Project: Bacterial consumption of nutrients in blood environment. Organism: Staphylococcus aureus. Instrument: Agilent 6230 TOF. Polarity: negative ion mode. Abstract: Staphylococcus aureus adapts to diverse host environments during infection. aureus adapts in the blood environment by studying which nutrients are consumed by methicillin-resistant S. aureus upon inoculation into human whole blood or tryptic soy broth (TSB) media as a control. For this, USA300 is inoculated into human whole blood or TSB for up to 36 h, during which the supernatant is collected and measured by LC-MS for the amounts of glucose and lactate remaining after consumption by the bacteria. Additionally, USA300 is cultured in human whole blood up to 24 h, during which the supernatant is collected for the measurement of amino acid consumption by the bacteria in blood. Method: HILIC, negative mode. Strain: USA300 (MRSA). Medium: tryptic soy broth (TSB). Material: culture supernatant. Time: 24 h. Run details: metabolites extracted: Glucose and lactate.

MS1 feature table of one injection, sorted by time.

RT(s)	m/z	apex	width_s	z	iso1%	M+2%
247	337.150	2.4e4	13	-	-	-
247	468.212	1.2e4	27	-	-	-
247	413.187	9.4e3	5	-	-	-
247	557.255	6.8e3	14	-	-	-
247	257.938	5.6e3	12	-	-	-
248	571.496	4.1e4	69	-	-	-
248	355.091	3.4e4	14	-	-	-
248	329.147	2.9e4	13	-	-	-
248	495.300	2.6e4	78	-	-	-
248	334.151	2.4e4	38	-	-	-
248	315.150	2.2e4	31	-	-	-
248	599.526	2.0e4	63	-	-	-
248	346.153	9.7e3	9	-	-	-
248	536.273	9.5e3	12	-	-	-
248	502.245	8.4e3	15	-	-	-
248	513.127	8.2e3	8	-	-	-
248	271.071	7.5e3	10	-	-	-
248	592.281	7.2e3	4	-	-	-
248	795.223	7.1e3	10	-	-	-
248	345.086	6.8e3	7	-	-	-
248	694.274	6.6e3	43	-	-	-
248	504.247	6.5e3	12	-	-	-
248	310.085	6.5e3	5	-	-	-
248	782.897	5.6e3	7	2	119	-
248	605.246	5.4e3	5	-	-	-
249	93.007	4.0e4	96	-	-	-
249	403.173	1.1e4	12	-	-	-
249	249.054	9.9e3	12	-	-	-
249	313.094	7.6e3	32	-	-	-
249	375.091	7.1e3	7	-	-	-
249	601.528	6.5e3	50	-	-	-
249	556.288	6.5e3	9	-	-	-
249	162.022	6.1e3	4	-	-	-
249	193.029	6.1e3	8	-	-	-
249	915.520	5.4e3	10	-	-	-
249	512.142	5.3e3	12	-	-	-
250	475.153	3.4e4	21	1	33	-
250	408.119	1.7e4	7	-	-	-
250	102.956	1.5e4	87	-	-	-
250	412.175	1.1e4	10	-	-	-
250	197.995	1.0e4	8	-	-	-
250	534.292	1.0e4	6	-	-	-
250	751.430	6.0e3	7	-	-	-
250	600.279	5.8e3	7	-	-	-
251	265.127	3.7e4	32	-	-	-
251	471.275	3.5e4	41	1	28	-
251	586.290	3.0e4	28	-	-	-
251	388.202	3.0e4	46	-	-	-
251	289.126	2.7e4	6	-	-	-
251	450.142	2.2e4	44	-	-	-
251	402.218	1.7e4	19	-	-	-
251	511.130	1.6e4	22	-	-	-
251	417.123	1.6e4	18	-	-	-
251	373.213	1.5e4	51	-	-	-
251	419.195	1.4e4	6	-	-	-
251	406.193	1.4e4	65	-	-	-
251	594.288	1.3e4	20	1	47	-
251	311.108	1.3e4	23	-	-	-
251	197.998	1.2e4	14	-	-	-
251	519.212	1.1e4	14	-	-	-
251	487.232	1.1e4	5	-	-	-
251	423.182	1.0e4	16	-	-	-
251	543.241	8.1e3	19	-	-	-
251	510.243	7.9e3	40	-	-	-
251	606.297	7.6e3	31	-	-	-
251	503.254	7.0e3	7	-	-	-
251	371.137	7.0e3	20	-	-	-
251	560.278	6.1e3	7	-	-	-
251	549.229	5.9e3	7	-	-	-
252	360.178	1.5e4	34	-	-	-
252	229.148	1.4e4	14	-	-	-
252	338.151	1.4e4	7	-	-	-
252	194.937	1.4e4	5	-	-	-
252	411.116	7.6e3	23	-	-	-
252	290.118	7.3e3	22	-	-	-
252	1088.384	6.0e3	6	-	-	-
253	353.144	4.5e4	34	-	-	-
253	173.011	3.4e4	20	-	-	-
253	602.293	1.1e4	25	-	-	-
253	746.407	9.4e3	28	-	-	-
253	271.076	7.5e3	7	-	-	-
253	447.193	6.7e3	8	-	-	-
253	832.458	5.6e3	15	-	-	-
254	449.248	4.5e4	41	1	29	-
254	444.176	4.2e4	22	-	-	-
254	410.183	3.0e4	37	1	30	-
254	166.017	2.4e4	11	-	-	-
254	390.138	2.4e4	24	-	-	-
254	416.147	2.1e4	32	-	-	-
254	422.189	1.7e4	13	-	-	-
254	572.499	1.6e4	70	-	-	-
254	175.008	1.4e4	19	-	-	-
254	354.137	1.4e4	40	-	-	-
254	530.230	1.4e4	12	-	-	-
254	538.222	1.4e4	41	-	-	-
254	427.210	1.3e4	17	-	-	-
254	656.298	1.1e4	37	-	-	-
254	397.163	9.6e3	33	-	-	-
254	654.306	9.5e3	36	-	-	-
254	508.222	8.7e3	10	-	-	-
254	273.123	8.3e3	8	-	-	-
254	383.144	7.8e3	11	-	-	-
254	460.176	7.8e3	11	-	-	-
254	438.201	7.7e3	7	-	-	-
254	269.060	7.6e3	10	-	-	-
254	608.298	7.4e3	18	-	-	-
254	272.072	6.7e3	14	-	-	-
254	637.426	6.1e3	10	-	-	-
254	154.036	5.7e3	22	-	-	-
254	549.242	5.7e3	8	-	-	-
255	485.256	4.5e4	19	-	-	-
255	509.246	2.1e4	48	-	-	-
255	541.250	1.8e4	42	-	-	-
255	863.434	1.5e4	33	1	57	-
255	539.355	1.3e4	37	-	-	-
255	220.069	1.2e4	53	-	-	-
255	356.130	9.2e3	5	-	-	-
255	252.040	6.4e3	14	-	-	-
255	636.315	5.7e3	8	-	-	-
256	119.035	3.1e4	115	-	-	-
256	490.271	2.4e4	32	-	-	-
256	331.152	2.3e4	20	-	-	-
256	357.109	1.5e4	33	-	-	-
256	511.290	1.4e4	48	-	-	-
256	239.057	1.4e4	7	-	-	-
256	194.932	1.3e4	18	-	-	-
256	735.451	1.2e4	46	1	62	59
256	459.225	1.2e4	7	-	-	-
256	94.924	1.1e4	54	-	-	-
256	386.146	1.0e4	13	-	-	-
256	405.113	9.6e3	7	-	-	-
256	521.210	9.5e3	6	-	-	-
256	519.220	8.5e3	11	-	-	-
256	182.036	8.4e3	11	-	-	-
256	235.038	8.3e3	6	-	-	-
256	548.284	8.1e3	11	-	-	-
256	197.962	7.8e3	20	-	-	-
256	241.048	7.7e3	11	-	-	-
256	231.017	6.4e3	8	-	-	-
256	138.032	6.1e3	13	-	-	-
257	200.043	4.5e4	23	-	-	-
257	408.184	4.3e4	49	-	-	-
257	263.997	3.0e4	32	-	-	-
257	206.056	2.8e4	25	-	-	-
257	466.140	2.3e4	8	-	-	-
257	430.162	1.9e4	17	-	-	-
257	711.331	1.6e4	30	1	47	-
257	192.939	1.5e4	44	-	-	-
257	238.088	1.5e4	14	-	-	-
257	92.927	1.4e4	59	-	-	-
257	119.946	1.4e4	20	-	-	-
257	649.512	1.4e4	45	1	46	-
257	299.081	1.3e4	37	-	-	-
257	468.138	1.0e4	10	-	-	-
257	351.180	8.7e3	36	-	-	-
257	588.303	7.9e3	24	-	-	-
257	498.283	7.7e3	8	-	-	-
257	558.284	7.6e3	26	-	-	-
257	147.028	6.6e3	9	-	-	-
257	657.304	6.4e3	7	-	-	-
257	332.129	5.8e3	7	-	-	-
257	544.238	5.5e3	9	-	-	-
258	396.170	2.9e4	56	-	-	-
258	139.014	1.8e4	16	-	-	-
258	486.250	1.7e4	12	-	-	-
258	573.495	1.6e4	70	1	41	-
258	180.972	1.4e4	58	-	-	-
258	419.201	1.4e4	6	-	-	-
258	146.964	1.2e4	24	-	-	-
258	409.177	1.2e4	33	-	-	-
258	542.291	9.7e3	11	-	-	-
258	502.252	8.8e3	23	-	-	-
258	65.999	8.4e3	56	-	-	-
258	478.224	8.0e3	12	-	-	-
258	268.901	7.0e3	19	-	-	-
258	968.007	6.8e3	76	-	-	-
258	171.064	6.6e3	119	-	-	-
258	831.459	6.3e3	10	-	-	-
258	747.403	6.2e3	10	-	-	-
258	244.038	6.0e3	19	-	-	-
258	452.246	5.9e3	7	-	-	-
259	538.358	3.2e4	36	-	-	-
259	370.086	3.0e4	15	-	-	-
259	142.050	2.4e4	10	-	-	-
259	507.244	2.3e4	51	-	-	-
259	477.252	2.2e4	29	-	-	-
259	164.070	2.0e4	28	-	-	-
259	379.166	1.9e4	20	-	-	-
259	513.240	1.9e4	38	-	-	-
259	300.038	1.2e4	25	-	-	-
259	359.103	1.2e4	16	-	-	-
259	372.084	1.2e4	14	-	-	-
259	497.298	1.2e4	83	-	-	-
259	495.225	1.1e4	29	-	-	-
259	170.943	1.1e4	62	-	-	-
259	210.074	9.5e3	16	-	-	-
259	269.138	8.8e3	14	-	-	-
259	264.997	8.1e3	38	-	-	-
259	559.234	7.3e3	27	-	-	-
259	566.277	7.1e3	27	-	-	-
259	677.544	5.8e3	22	-	-	-
259	399.255	5.7e3	14	-	-	-
260	208.934	3.8e4	26	-	-	-
260	230.011	3.6e4	34	1	24	-
260	178.026	3.5e4	10	-	-	-
260	116.927	3.1e4	70	-	-	-
260	574.328	3.0e4	41	1	36	-
260	436.233	2.3e4	48	-	-	-
260	261.084	2.2e4	13	-	-	-
260	301.138	2.2e4	21	-	-	-
260	555.238	2.1e4	39	-	-	-
260	451.220	2.1e4	36	-	-	-
260	243.133	2.0e4	38	-	-	-
260	256.045	2.0e4	8	-	-	-
260	417.213	1.9e4	17	-	-	-
260	180.063	1.9e4	27	-	-	-
260	334.107	1.9e4	11	-	-	-
260	291.097	1.9e4	4	-	-	-
260	439.270	1.8e4	12	-	-	-
260	456.190	1.7e4	16	-	-	-
260	302.084	1.7e4	16	-	-	-
260	428.174	1.6e4	33	-	-	-
260	624.303	1.5e4	35	1	56	-
260	266.109	1.5e4	19	-	-	-
260	398.163	1.4e4	45	1	43	-
260	202.044	1.3e4	10	-	-	-
260	320.127	1.3e4	22	-	-	-
260	180.024	1.3e4	11	-	-	-
260	491.253	1.3e4	8	-	-	-
260	146.028	1.2e4	10	-	-	-
260	534.287	1.1e4	21	-	-	-
260	556.295	1.0e4	14	-	-	-
260	578.297	1.0e4	26	-	-	-
260	294.109	9.7e3	15	-	-	-
260	611.193	9.6e3	41	-	-	-
260	403.215	9.2e3	12	-	-	-
260	374.175	9.1e3	10	-	-	-
260	371.132	8.8e3	9	-	-	-
260	232.056	8.1e3	18	-	-	-
260	306.120	8.0e3	6	-	-	-
260	612.277	7.8e3	8	-	-	-
260	205.045	7.8e3	6	-	-	-
260	279.993	7.4e3	19	-	-	-
260	564.304	7.3e3	24	-	-	-
260	292.119	7.2e3	4	-	-	-
260	611.293	6.9e3	30	-	-	-
260	164.012	6.2e3	6	-	-	-
260	117.018	6.2e3	8	-	-	-
260	545.226	6.1e3	14	-	-	-
260	157.976	6.1e3	5	-	-	-
260	286.946	6.0e3	13	-	-	-
260	715.285	5.7e3	7	-	-	-
260	522.315	5.6e3	9	-	-	-
261	208.970	4.3e4	43	-	-	-
261	437.231	3.2e4	47	-	-	-
261	140.985	2.2e4	104	-	-	-
261	511.235	1.9e4	48	-	-	-
261	370.145	1.9e4	17	-	-	-
261	303.147	1.6e4	16	-	-	-
261	337.144	1.5e4	8	-	-	-
261	308.099	1.2e4	44	-	-	-
261	749.368	1.2e4	16	-	-	-
261	547.227	1.2e4	39	-	-	-
261	597.284	9.1e3	30	-	-	-
261	522.183	8.6e3	11	-	-	-
261	652.327	8.4e3	15	-	-	-
261	431.179	8.0e3	23	-	-	-
261	492.235	7.6e3	18	-	-	-
261	560.292	7.5e3	13	-	-	-
261	601.345	6.7e3	15	-	-	-
261	154.970	6.5e3	20	-	-	-
262	531.243	3.3e4	15	1	33	-
262	481.241	2.3e4	19	-	-	-
262	300.040	9.8e3	18	-	-	-
262	539.141	9.1e3	15	-	-	-
262	166.062	8.8e3	22	-	-	-
262	316.044	8.3e3	29	-	-	-
262	128.034	8.2e3	99	-	-	-
262	177.064	6.8e3	35	-	-	-
263	319.120	2.6e4	11	-	-	-
263	382.181	2.3e4	43	-	-	-
263	351.093	1.8e4	13	-	-	-
263	472.204	1.4e4	5	-	-	-
263	604.193	1.4e4	23	-	-	-
263	345.183	1.4e4	23	-	-	-
263	600.280	8.5e3	10	-	-	-
263	251.102	8.3e3	14	-	-	-
263	371.127	7.8e3	6	-	-	-
263	632.308	7.3e3	5	-	-	-
263	590.297	6.7e3	11	-	-	-
263	591.281	6.0e3	15	-	-	-
264	327.114	3.2e4	12	-	-	-
264	317.132	2.3e4	7	-	-	-
264	328.175	1.8e4	10	-	-	-
264	318.121	1.1e4	15	-	-	-
264	226.070	8.7e3	40	-	-	-
264	519.230	8.5e3	9	-	-	-
264	103.002	7.7e3	74	-	-	-
265	403.138	2.5e4	13	-	-	-
265	478.213	2.2e4	14	-	-	-
265	219.044	1.9e4	13	-	-	-
265	352.151	1.7e4	6	-	-	-
265	248.050	1.3e4	41	-	-	-
265	290.134	1.1e4	9	-	-	-
265	438.215	8.6e3	24	-	-	-
265	845.400	8.4e3	12	-	-	-
265	537.211	6.4e3	5	-	-	-
266	480.257	1.6e4	33	-	-	-
266	255.026	1.5e4	8	-	-	-
266	521.181	1.3e4	5	-	-	-
266	422.197	1.3e4	15	-	-	-
266	267.103	9.1e3	5	-	-	-
266	543.240	7.2e3	8	-	-	-
266	652.314	5.8e3	6	-	-	-
267	642.279	1.6e4	15	1	43	-
267	536.200	1.2e4	12	-	-	-
267	733.377	7.2e3	25	-	-	-
267	599.281	7.1e3	16	-	-	-
267	432.197	6.9e3	14	-	-	-
267	651.218	6.7e3	15	-	-	-
267	889.411	6.6e3	9	-	-	-
267	739.195	6.5e3	11	-	-	-
268	287.130	2.6e4	16	-	-	-
268	449.060	2.0e4	15	-	-	-
268	585.258	1.3e4	21	-	-	-
268	343.121	1.2e4	7	-	-	-
268	747.234	1.0e4	10	-	-	-
268	511.061	9.0e3	10	-	-	-
268	461.088	8.7e3	12	-	-	-
268	521.089	8.5e3	7	-	-	-
268	569.241	6.6e3	23	-	-	-
268	544.266	5.3e3	7	-	-	-
269	453.102	3.1e4	14	-	-	-
269	451.057	1.2e4	16	-	-	-
269	556.284	9.0e3	6	-	-	-
269	482.253	7.4e3	5	-	-	-
269	546.271	5.9e3	6	-	-	-
269	431.193	5.5e3	6	-	-	-
270	459.093	2.4e4	14	-	-	-
270	473.061	1.6e4	15	-	-	-
270	537.110	1.5e4	9	-	-	-
270	519.240	9.0e3	12	-	-	-
270	176.091	6.5e3	24	-	-	-
270	437.047	5.4e3	6	-	-	-
271	489.266	3.7e4	8	-	-	-
271	781.400	2.5e4	14	1	49	-
271	273.141	2.5e4	14	-	-	-
271	593.228	2.2e4	17	-	-	-
271	316.149	1.7e4	29	-	-	-
271	342.164	1.7e4	11	-	-	-
271	717.215	1.7e4	15	-	-	-
271	476.256	1.2e4	15	-	-	-
271	527.076	1.1e4	13	-	-	-
271	411.116	8.7e3	17	-	-	-
271	310.102	8.1e3	27	-	-	-
271	405.115	7.4e3	8	-	-	-
271	629.290	7.4e3	8	-	-	-
271	321.113	7.4e3	16	-	-	-
271	432.190	7.0e3	12	-	-	-
271	557.275	6.9e3	17	-	-	-
271	251.106	6.9e3	7	-	-	-
271	696.337	5.4e3	9	-	-	-
272	387.123	2.3e4	29	-	-	-
272	422.129	2.1e4	9	-	-	-
272	521.174	1.8e4	7	-	-	-
272	601.251	1.7e4	20	-	-	-
272	384.146	1.3e4	26	-	-	-
272	341.107	1.1e4	4	-	-	-
272	320.128	8.0e3	10	-	-	-
272	684.319	7.8e3	12	-	-	-
272	371.135	6.8e3	4	-	-	-
272	589.164	6.7e3	10	-	-	-
272	621.260	6.5e3	7	-	-	-
272	686.337	6.4e3	7	-	-	-
272	111.881	5.8e3	12	-	-	-
273	455.102	3.0e4	31	-	-	-
273	443.242	2.6e4	35	-	-	-
273	596.284	1.9e4	57	-	-	-
273	954.216	1.2e4	14	1	42	-
273	483.217	1.0e4	6	-	-	-
273	466.247	9.2e3	14	-	-	-
273	541.151	9.0e3	16	-	-	-
273	765.365	8.8e3	12	-	-	-
273	682.267	8.7e3	10	-	-	-
274	910.252	4.0e4	11	1	42	17
274	691.237	3.9e4	12	1	36	-
274	932.233	2.4e4	11	1	39	-
274	426.177	2.4e4	40	-	-	-
274	443.631	1.9e4	12	-	-	-
274	348.166	1.8e4	7	-	-	-
274	477.246	1.8e4	20	-	-	-
274	735.444	8.4e3	11	-	-	-
274	272.069	8.2e3	12	-	-	-
274	292.123	7.8e3	11	-	-	-
274	503.251	7.7e3	23	-	-	-
274	1030.214	5.7e3	9	-	-	-
274	1052.197	5.7e3	5	-	-	-
274	1008.232	5.2e3	6	-	-	-
275	713.218	1.5e4	12	1	39	-
275	620.305	9.7e3	38	-	-	-
